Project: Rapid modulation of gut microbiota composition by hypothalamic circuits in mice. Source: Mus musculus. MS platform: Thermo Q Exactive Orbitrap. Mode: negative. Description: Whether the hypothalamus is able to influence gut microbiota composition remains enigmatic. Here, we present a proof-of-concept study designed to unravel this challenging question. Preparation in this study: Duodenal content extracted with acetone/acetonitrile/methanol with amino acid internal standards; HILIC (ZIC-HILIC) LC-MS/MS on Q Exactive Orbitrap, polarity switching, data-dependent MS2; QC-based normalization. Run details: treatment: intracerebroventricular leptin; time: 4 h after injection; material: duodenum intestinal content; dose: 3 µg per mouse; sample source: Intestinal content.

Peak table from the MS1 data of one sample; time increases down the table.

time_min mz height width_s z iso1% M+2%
8.60 358.1988 4.0e5 13 1 18 -
8.60 71.0139 4.0e5 52 - - -
8.60 197.0132 3.5e5 16 - - -
8.60 429.2355 2.7e5 13 - - -
8.60 135.9722 1.8e5 13 - - -
8.60 182.9979 1.8e5 49 - - -
8.60 83.0256 1.8e5 39 - - -
8.60 66.0097 1.7e5 132 - - -
8.60 557.3306 1.5e5 13 - - -
8.60 229.0062 1.4e5 42 - - -
8.60 144.9929 1.2e5 29 - - -
8.60 112.0529 1.2e5 19 - - -
8.60 435.2261 1.1e5 19 - - -
8.60 165.0429 9.3e4 19 - - -
8.60 96.0099 8.5e4 13 - - -
8.60 528.3027 8.4e4 32 - - -
8.60 131.0725 7.1e4 32 - - -
8.60 183.0052 7.1e4 19 - - -
8.60 245.9472 5.6e4 32 - - -
8.60 93.0100 5.3e4 49 - - -
8.60 137.0255 5.3e4 26 - - -
8.60 475.2209 4.8e4 32 - - -
8.60 526.3236 4.7e4 22 - - -
8.60 84.9436 4.6e4 19 - - -
8.60 92.0351 3.9e4 29 - - -
8.60 116.9085 3.5e4 16 - - -
8.66 468.2825 5.5e5 22 - - -
8.66 86.0001 4.3e5 132 - - -
8.66 482.2981 4.3e5 10 - - -
8.66 132.9930 3.8e5 45 - - -
8.66 233.0966 3.0e5 16 - - -
8.66 442.2674 2.5e5 16 - - -
8.66 443.2508 2.1e5 23 - - -
8.66 82.9724 2.1e5 22 - - -
8.66 166.9947 2.1e5 42 - - -
8.66 190.9293 2.0e5 26 - - -
8.66 90.9983 1.9e5 39 - - -
8.66 296.6170 1.6e5 10 - - -
8.66 61.9866 1.5e5 16 - - -
8.66 187.9425 1.2e5 13 - - -
8.66 232.9314 1.1e5 13 - - -
8.66 530.3191 9.7e4 13 - - -
8.66 522.2694 8.7e4 10 - - -
8.66 146.9397 7.5e4 26 - - -
8.66 142.9829 6.0e4 19 - - -
8.66 91.0214 5.7e4 22 - - -
8.66 128.9609 5.4e4 22 - - -
8.66 109.0419 5.0e4 22 - - -
8.66 129.0400 4.7e4 29 - - -
8.66 138.0321 3.9e4 45 - - -
8.66 114.0208 3.3e4 36 - - -
8.71 366.1803 5.9e5 16 - - -
8.71 237.1013 5.3e5 10 - - -
8.71 293.1504 2.8e5 26 - - -
8.71 578.2462 2.8e5 13 - - -
8.71 354.1260 2.2e5 13 - - -
8.71 239.0983 1.9e5 10 - - -
8.71 368.1771 1.8e5 16 - - -
8.71 80.9655 1.8e5 13 - - -
8.71 496.2730 1.7e5 13 - - -
8.71 190.1092 1.5e5 13 - - -
8.71 91.0278 1.5e5 13 - - -
8.71 413.2405 1.2e5 19 - - -
8.71 182.9961 1.1e5 45 - - -
8.71 513.3037 1.0e5 19 - - -
8.71 182.9229 3.4e4 42 - - -
8.71 143.0724 2.8e4 36 - - -
8.77 316.1877 5.0e5 13 - - -
8.77 343.1988 3.6e5 13 - - -
8.82 90.9813 2.7e5 45 - - -
8.82 687.5389 2.5e5 13 - - -
8.82 124.0164 1.5e5 13 - - -
8.87 393.1910 5.8e5 13 1 18 30
8.87 498.2923 5.4e5 13 - - -
8.87 271.0852 4.4e5 16 - - -
8.87 358.1984 3.9e5 20 - - -
8.87 425.1630 3.5e5 13 - - -
8.87 508.2536 3.4e5 10 - - -
8.87 472.2775 2.8e5 13 - - -
8.87 245.0070 2.7e5 33 - - -
8.87 602.3017 2.6e5 10 - - -
8.87 340.1104 2.3e5 16 - - -
8.87 389.1865 2.3e5 13 - - -
8.87 147.0309 2.2e5 45 - - -
8.87 304.1336 1.7e5 20 - - -
8.87 447.1919 1.3e5 20 - - -
8.87 174.0466 1.2e5 20 - - -
8.87 176.0437 1.1e5 13 - - -
8.87 478.2429 8.1e4 36 - - -
8.87 203.9373 7.8e4 36 - - -
8.87 469.1894 7.8e4 19 - - -
8.87 244.1191 4.9e4 16 - - -
8.87 126.0209 4.8e4 32 - - -
8.93 72.9432 6.5e5 10 - - -
8.93 344.1829 6.3e5 16 - - -
8.93 211.0021 3.6e5 23 - - -
8.93 425.1982 3.1e5 13 - - -
8.93 259.8159 3.0e5 16 - - -
8.93 266.0880 2.8e5 13 - - -
8.93 91.0280 2.7e5 46 - - -
8.93 350.1724 2.5e5 16 - - -
8.93 181.0727 2.5e5 13 - - -
8.93 429.2355 2.5e5 23 - - -
8.93 169.0516 1.8e5 42 - - -
8.93 473.2616 1.7e5 13 - - -
8.93 212.9991 1.3e5 23 - - -
8.93 180.0345 1.0e5 42 - - -
8.93 792.5341 7.6e4 33 - - -
8.93 552.2830 6.4e4 20 - - -
8.93 118.0061 6.1e4 122 - - -
8.93 249.0615 4.9e4 26 - - -
8.98 245.9842 3.5e5 13 - - -
8.98 457.1854 1.7e5 13 - - -
8.98 187.1096 1.2e5 10 - - -
8.98 421.2092 1.2e5 16 - - -
8.98 90.9938 9.9e4 33 - - -
8.98 205.0359 7.1e4 68 - - -
8.98 312.0948 6.3e4 42 - - -
8.98 465.2343 4.9e4 23 - - -
9.04 80.9724 2.4e5 33 - - -
9.04 469.2243 1.0e5 13 - - -
9.04 394.1754 8.4e4 26 - - -
9.04 141.9248 4.7e4 49 - - -
9.09 348.1600 6.6e5 13 - - -
9.09 301.0959 6.6e5 20 - - -
9.09 297.6146 6.1e5 13 2 45 -
9.09 384.1366 6.1e5 13 - - -
9.09 467.2274 3.6e5 16 - - -
9.09 431.2511 3.1e5 16 - - -
9.09 386.1334 2.2e5 10 - - -
9.09 458.2617 1.8e5 20 - - -
9.09 226.0125 8.1e4 20 - - -
9.09 125.9301 6.6e4 97 - - -
9.09 502.2883 5.9e4 16 - - -
9.15 484.2771 6.5e5 20 - - -
9.15 221.9033 6.2e5 26 - - -
9.15 154.0587 5.7e5 10 - - -
9.15 514.2840 5.3e5 33 - - -
9.15 528.2853 4.5e5 10 - - -
9.15 288.9751 4.1e5 16 - - -
9.15 192.0346 4.1e5 26 - - -
9.15 352.1645 3.4e5 13 - - -
9.15 316.1878 3.0e5 16 - - -
9.15 134.8959 2.5e5 39 - - -
9.15 228.0106 1.9e5 26 - - -
9.15 211.0288 1.4e5 23 - - -
9.15 494.2382 1.3e5 13 - - -
9.15 375.1707 1.2e5 23 - - -
9.15 464.2279 1.1e5 55 - - -
9.15 381.2144 1.0e5 23 - - -
9.15 445.2668 1.0e5 13 - - -
9.15 230.0075 8.6e4 23 - - -
9.15 136.8928 8.4e4 36 - - -
9.15 501.2117 7.7e4 20 - - -
9.15 369.2147 6.6e4 39 - - -
9.15 413.1448 4.7e4 13 - - -
9.15 139.0048 4.6e4 100 - - -
9.20 209.9348 5.2e5 20 - - -
9.20 286.9117 4.3e5 13 - - -
9.20 181.0727 2.7e5 13 - - -
9.20 92.9286 2.3e5 26 - - -
9.20 153.8697 1.7e5 20 - - -
9.20 500.2716 1.7e5 20 - - -
9.20 288.9086 1.6e5 13 - - -
9.20 211.9317 1.4e5 13 - - -
9.20 212.9286 1.3e5 13 - - -
9.20 155.8668 1.1e5 36 - - -
9.20 284.1615 9.9e4 16 - - -
9.20 168.8331 7.6e4 16 - - -
9.20 538.2643 6.5e4 23 - - -
9.20 82.9526 6.5e4 23 - - -
9.25 301.9824 7.1e5 13 - - -
9.25 74.9403 7.0e5 13 - - -
9.25 108.9210 6.3e5 16 - - -
9.25 303.9795 6.3e5 13 - - -
9.25 106.9238 5.9e5 13 - - -
9.25 250.9763 5.7e5 13 - - -
9.25 329.4825 5.3e5 13 - - -
9.25 246.9822 5.3e5 13 - - -
9.25 460.9918 5.0e5 13 - - -
9.25 464.9862 4.5e5 13 - - -
9.25 80.9773 4.2e5 26 - - -
9.25 91.9673 4.2e5 13 - - -
9.25 354.9859 4.1e5 13 - - -
9.25 199.9709 4.0e5 13 - - -
9.25 330.4811 3.5e5 13 - - -
9.25 409.9856 3.1e5 13 - - -
9.25 127.9446 3.1e5 13 - - -
9.25 309.1125 2.6e5 13 - - -
9.25 355.9845 2.4e5 13 - - -
9.25 466.9832 2.4e5 13 - - -
9.25 110.9181 2.3e5 13 - - -
9.25 80.9786 2.3e5 20 - - -
9.25 252.9735 1.8e5 13 - - -
9.25 94.9258 1.6e5 29 - - -
9.25 84.9765 1.5e5 20 - - -
9.25 80.9793 1.2e5 16 - - -
9.25 80.9556 1.1e5 39 - - -
9.31 346.1087 3.0e5 16 - - -
9.31 331.4798 2.3e5 13 - - -
9.31 82.9926 7.2e4 16 - - -
9.31 202.9524 5.6e4 42 - - -
9.36 317.0646 4.1e5 16 - - -
9.36 80.9656 3.8e5 16 - - -
9.36 287.0077 2.4e5 13 - - -
9.36 200.9555 2.1e5 39 - - -
9.36 261.8129 1.4e5 16 - - -
9.36 319.0617 1.1e5 20 - - -
9.36 243.0180 7.8e4 23 - - -
9.42 302.1718 6.3e5 16 1 15 -
9.42 338.1487 5.7e5 16 - - -
9.42 201.8027 4.3e5 20 - - -
9.42 258.1092 3.1e5 10 - - -
9.42 132.9556 2.8e5 13 - - -
9.42 228.9991 2.6e5 23 - - -
9.42 453.2114 2.5e5 26 - - -
9.42 160.8361 2.3e5 29 - - -
9.42 193.8161 2.3e5 36 - - -
9.42 83.0255 2.2e5 13 - - -
9.42 417.2354 1.8e5 29 - - -
9.42 253.8267 1.7e5 42 - - -
9.42 340.1457 1.7e5 39 - - -
9.42 162.8326 1.6e5 20 - - -
9.42 207.8373 1.2e5 20 - - -
9.42 177.9138 1.1e5 36 - - -
9.42 96.9705 1.1e5 55 - - -
9.42 455.1732 9.8e4 26 - - -
9.42 397.1321 9.7e4 20 - - -
9.42 249.0614 6.7e4 26 - - -
9.42 219.9087 6.1e4 26 - - -
9.42 180.9005 5.8e4 26 - - -
9.42 131.9581 5.7e4 23 - - -
9.42 159.0310 4.8e4 39 - - -
9.42 197.0230 4.5e4 45 - - -
9.47 423.2012 6.3e5 13 1 15 33
9.47 223.0859 5.2e5 16 - - -
9.47 468.1686 4.9e5 13 - - -
9.47 387.2247 3.7e5 16 - - -
9.47 132.9931 3.5e5 87 - - -
9.47 272.0618 2.6e5 19 - - -
9.47 162.8337 2.4e5 29 - - -
9.47 223.9004 2.2e5 42 - - -
9.47 256.8219 2.0e5 16 - - -
9.47 258.8185 1.9e5 42 - - -
9.47 169.0516 1.8e5 45 - - -
9.47 135.9721 1.7e5 42 - - -
9.47 225.0829 1.7e5 13 - - -
9.47 221.8427 1.7e5 39 - - -
9.47 205.8403 1.2e5 29 - - -
9.47 451.2190 1.2e5 10 - - -
9.47 487.1956 1.1e5 13 - - -
9.47 355.1986 1.0e5 23 - - -
9.47 125.8740 8.7e4 26 - - -
9.47 191.0571 5.6e4 26 - - -
9.53 375.1709 5.1e5 13 - - -
9.53 68.9958 5.1e5 80 - - -
9.53 415.2195 4.0e5 16 - - -
9.53 361.0907 2.1e5 23 - - -
9.53 458.2616 1.4e5 19 - - -
9.53 131.0725 7.8e4 35 - - -
9.53 419.1969 7.5e4 42 - - -
9.53 259.0664 7.5e4 13 - - -
9.53 84.0096 7.2e4 96 - - -
9.53 495.2215 6.7e4 16 - - -
9.53 162.7843 4.1e4 23 - - -
9.58 146.0834 4.2e5 13 - - -
9.58 136.8644 3.1e5 110 - - -
9.58 132.9556 2.3e5 13 - - -
9.58 82.9545 2.0e5 42 - - -
9.58 145.0154 2.0e5 42 - - -
9.58 133.0207 1.9e5 55 - - -
9.58 133.0102 1.6e5 16 - - -
9.58 494.2371 1.5e5 23 - - -
9.58 168.9821 1.5e5 45 - - -
9.58 130.9312 1.5e5 77 - - -
9.58 515.2857 1.5e5 42 - - -
9.58 480.2221 1.3e5 23 - - -
9.58 227.0234 1.3e5 26 - - -
9.58 138.0208 1.2e5 26 - - -
9.58 162.9835 1.1e5 39 - - -
9.58 102.9578 9.0e4 77 - - -
9.58 107.9950 8.0e4 32 - - -
9.58 524.2481 6.1e4 16 - - -
9.58 367.1570 5.2e4 13 - - -
9.58 238.0205 5.1e4 19 - - -
9.58 328.1875 4.9e4 19 - - -
9.58 109.0420 3.7e4 23 - - -
9.58 183.0555 3.3e4 35 - - -
9.63 385.2092 6.5e5 13 - - -
9.63 245.1141 4.8e5 19 - - -
9.63 316.1513 4.7e5 16 - - -
9.63 290.1177 4.3e5 16 - - -
9.63 254.0153 4.1e5 32 - - -
9.63 235.9538 3.5e5 16 - - -
9.63 172.9588 3.3e5 29 - - -
9.63 459.2456 3.0e5 36 - - -
9.63 444.2457 2.8e5 19 1 16 -
9.63 320.1286 2.6e5 19 - - -
9.63 559.3098 2.5e5 13 - - -
9.63 326.0945 2.4e5 23 - - -
9.63 344.1831 2.1e5 13 - - -
9.63 178.9781 1.8e5 77 - - -
9.63 122.0868 1.5e5 10 - - -
9.63 170.8718 1.4e5 13 - - -
9.63 363.1064 1.3e5 19 - - -
9.63 281.0907 1.2e5 13 - - -
9.63 361.1550 1.2e5 33 - - -
9.63 118.9053 1.0e5 26 - - -
9.63 84.9912 1.0e5 80 - - -
9.63 450.2118 8.0e4 29 - - -
9.63 137.0255 6.8e4 16 - - -
9.63 159.0673 6.1e4 135 - - -
9.69 642.3474 2.5e5 23 - - -
9.69 406.1943 2.3e5 13 - - -
9.69 294.1227 1.6e5 23 - - -
9.69 512.2679 1.6e5 39 - - -
9.69 267.1114 1.0e5 16 - - -
9.69 296.1195 6.3e4 26 - - -
9.69 84.9436 4.5e4 48 - - -
9.69 140.0365 4.3e4 19 - - -
9.74 296.6168 6.5e5 23 - - -
9.74 334.1441 5.6e5 13 - - -
9.74 253.0959 5.2e5 26 - - -
9.74 594.2409 5.1e5 13 1 38 -
9.74 359.1935 4.3e5 38 1 12 -
9.74 395.1700 3.9e5 10 - - -
9.74 488.2720 3.4e5 13 - - -
9.74 370.1208 2.3e5 10 - - -
9.74 357.2145 2.0e5 16 - - -
9.74 470.2612 1.8e5 13 - - -
9.74 314.1721 1.7e5 13 - - -
9.74 397.1673 1.5e5 16 - - -
9.74 90.9939 1.2e5 35 - - -
9.74 159.8797 1.0e5 26 - - -
9.74 462.2025 1.0e5 26 - - -
9.74 393.1908 6.6e4 13 - - -
9.74 84.9765 3.9e4 26 - - -
9.80 219.0813 6.9e5 19 1 8 -
9.80 275.0535 4.2e5 35 - - -
9.80 287.0800 4.2e5 16 - - -
9.80 463.1863 2.2e5 13 - - -
9.80 219.8457 2.2e5 39 - - -
9.80 545.2924 2.2e5 16 - - -
9.80 368.1597 2.0e5 10 - - -
9.80 166.9946 2.0e5 42 - - -
9.80 83.0256 1.8e5 70 - - -
9.80 162.8480 1.7e5 26 - - -
9.80 277.0507 1.6e5 65 - - -
9.80 456.2456 1.5e5 16 - - -
9.80 191.8559 1.4e5 10 - - -
9.80 185.8665 1.2e5 26 - - -
9.80 255.0931 1.1e5 16 - - -
9.80 91.9906 1.0e5 32 - - -
9.80 213.0079 7.9e4 29 - - -
9.80 146.9398 7.7e4 58 - - -
9.80 138.8613 5.8e4 103 - - -
9.80 141.9868 5.7e4 67 - - -
9.80 116.9085 5.2e4 26 - - -
9.80 80.9172 5.1e4 13 - - -
9.80 501.2675 4.5e4 48 - - -
9.85 71.0139 5.9e5 39 - - -
9.85 259.1295 4.8e5 13 - - -
9.85 330.1671 3.2e5 32 - - -
9.85 585.2890 3.0e5 13 - - -
9.85 292.1299 2.6e5 10 - - -
9.85 445.2301 2.6e5 13 - - -
9.85 341.1832 1.8e5 19 - - -
9.85 387.1887 1.5e5 19 - - -
9.85 474.2567 1.1e5 29 - - -
9.85 529.2978 7.2e4 45 - - -
9.85 490.2307 5.4e4 26 - - -
9.85 85.0299 5.1e4 36 - - -
9.85 192.9295 3.8e4 26 - - -
9.91 161.0466 5.7e5 13 - - -
9.91 119.0362 4.7e5 13 - - -
9.91 113.0257 4.2e5 13 - - -
9.91 143.0361 3.8e5 13 - - -
9.91 324.1333 3.5e5 19 - - -
9.91 101.0254 3.3e5 13 - - -
9.91 206.1039 2.4e5 16 - - -
9.91 131.0362 2.3e5 64 - - -
9.91 149.0465 2.0e5 45 - - -
9.91 248.0539 1.6e5 13 - - -
9.91 428.2514 1.6e5 22 - - -
9.91 144.9929 1.4e5 45 - - -
9.91 276.0549 1.4e5 16 - - -
9.91 142.9829 1.3e5 32 - - -
9.91 326.1299 1.1e5 19 - - -
9.91 370.1565 1.0e5 16 - - -
9.91 405.1805 1.0e5 36 - - -
9.91 377.1497 9.8e4 10 - - -
9.91 182.9997 9.1e4 26 - - -
9.91 239.0774 8.9e4 22 - - -
9.91 163.0412 8.8e4 26 - - -
9.91 72.9932 8.5e4 83 - - -
9.91 90.9857 7.9e4 122 - - -
9.91 134.0008 6.4e4 189 - - -
9.91 122.9769 5.7e4 26 - - -
9.91 157.0518 3.6e4 22 - - -
9.91 502.2511 3.5e4 32 - - -
